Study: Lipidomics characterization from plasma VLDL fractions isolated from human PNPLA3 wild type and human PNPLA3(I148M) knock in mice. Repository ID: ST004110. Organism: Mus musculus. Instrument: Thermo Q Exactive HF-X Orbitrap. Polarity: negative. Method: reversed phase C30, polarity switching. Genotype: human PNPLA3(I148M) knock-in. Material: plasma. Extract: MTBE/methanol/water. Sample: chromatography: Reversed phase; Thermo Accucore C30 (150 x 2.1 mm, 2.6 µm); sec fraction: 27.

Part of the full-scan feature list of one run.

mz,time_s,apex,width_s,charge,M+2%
249.116,680,9.0e4,23,-,-
224.860,681,1.2e5,9,-,-
482.958,681,1.1e5,32,-,-
249.964,681,1.0e5,6,-,-
514.922,682,9.2e4,44,-,-
756.945,682,7.2e4,36,-,-
918.550,683,1.2e5,12,-,-
658.820,684,6.9e4,10,-,-
778.570,685,2.1e5,6,1,-
500.906,685,7.6e4,12,-,-
353.955,685,7.5e4,9,-,-
242.176,686,9.3e4,44,-,-
862.562,686,9.1e4,18,-,-
384.948,686,7.4e4,7,-,-
590.898,688,8.6e4,13,-,-
362.941,688,7.9e4,15,-,-
642.807,689,9.4e4,35,-,-
243.060,689,8.9e4,115,-,-
925.508,690,1.9e5,6,1,-
814.602,690,1.2e5,34,-,-
993.494,690,7.3e4,5,-,-
224.863,691,1.3e5,42,-,-
262.990,691,9.8e4,56,-,-
315.082,691,7.9e4,23,-,-
325.184,691,7.8e4,11,-,-
540.924,691,7.6e4,19,-,-
763.562,692,2.3e5,7,1,-
263.985,692,2.0e5,52,-,-
369.103,692,1.2e5,35,-,-
616.871,692,1.1e5,23,-,-
414.125,692,1.0e5,34,-,-
554.939,692,7.3e4,27,-,-
249.002,693,2.6e5,5,-,-
582.909,693,9.8e4,38,-,-
507.208,693,9.1e4,25,-,-
300.082,693,8.6e4,30,-,-
358.087,693,8.3e4,30,-,-
439.416,693,7.8e4,5,-,-
278.111,693,7.4e4,13,-,-
247.795,693,7.0e4,13,-,-
624.859,694,1.3e5,44,-,-
552.943,695,1.1e5,23,-,-
500.906,695,1.0e5,17,-,-
607.422,695,7.9e4,5,-,-
640.810,695,1.3e5,23,-,-
248.828,695,1.1e5,20,-,-
484.955,695,9.9e4,54,-,-
590.898,695,7.6e4,19,-,-
894.549,696,1.9e5,7,-,-
249.964,696,1.4e5,22,-,-
403.093,696,7.2e4,39,-,-
688.958,697,6.9e4,17,-,-
219.098,698,9.7e4,12,-,-
249.006,699,2.8e5,5,-,-
951.523,699,1.3e5,6,-,-
735.583,699,8.2e4,7,-,-
652.829,700,1.2e5,42,-,-
762.510,700,8.9e4,6,-,-
344.091,700,8.4e4,8,-,-
895.552,700,7.5e4,11,-,-
315.082,700,7.0e4,11,-,-
357.064,701,1.4e5,20,-,-
812.546,703,2.1e5,10,1,-
838.948,703,9.8e4,26,-,-
249.009,703,3.0e5,11,-,-
562.874,703,1.4e5,12,-,-
249.119,703,9.1e4,21,-,-
840.947,704,9.3e4,7,-,-
576.883,704,9.2e4,41,-,-
249.002,705,3.4e5,11,-,-
225.897,705,8.3e4,8,-,-
877.580,706,8.6e4,8,-,-
350.867,707,1.7e5,11,-,-
248.830,707,1.0e5,48,-,-
452.923,709,1.3e5,18,-,-
248.729,709,1.1e5,21,-,-
378.919,710,1.9e5,27,-,-
224.860,710,1.5e5,13,-,-
353.955,710,9.8e4,26,-,-
372.127,710,8.3e4,13,-,-
346.997,710,8.3e4,22,-,-
838.561,711,1.0e5,13,-,-
396.891,711,7.9e4,5,-,-
747.567,712,7.2e4,4,-,-
883.536,713,2.8e5,11,-,-
294.954,713,7.7e4,23,-,-
248.937,714,1.6e5,13,-,-
384.948,714,7.4e4,30,-,-
362.876,715,7.4e4,19,-,-
253.145,716,9.2e4,47,-,-
735.582,716,8.5e4,14,-,-
756.946,717,7.7e4,11,-,-
235.919,717,7.5e4,9,-,-
224.862,718,1.4e5,9,-,-
738.509,718,7.3e4,7,-,-
242.944,718,3.1e5,215,-,-
384.936,718,2.7e5,106,-,-
249.964,720,1.3e5,22,-,-
325.184,721,9.7e4,29,-,-
250.160,721,9.4e4,47,-,-
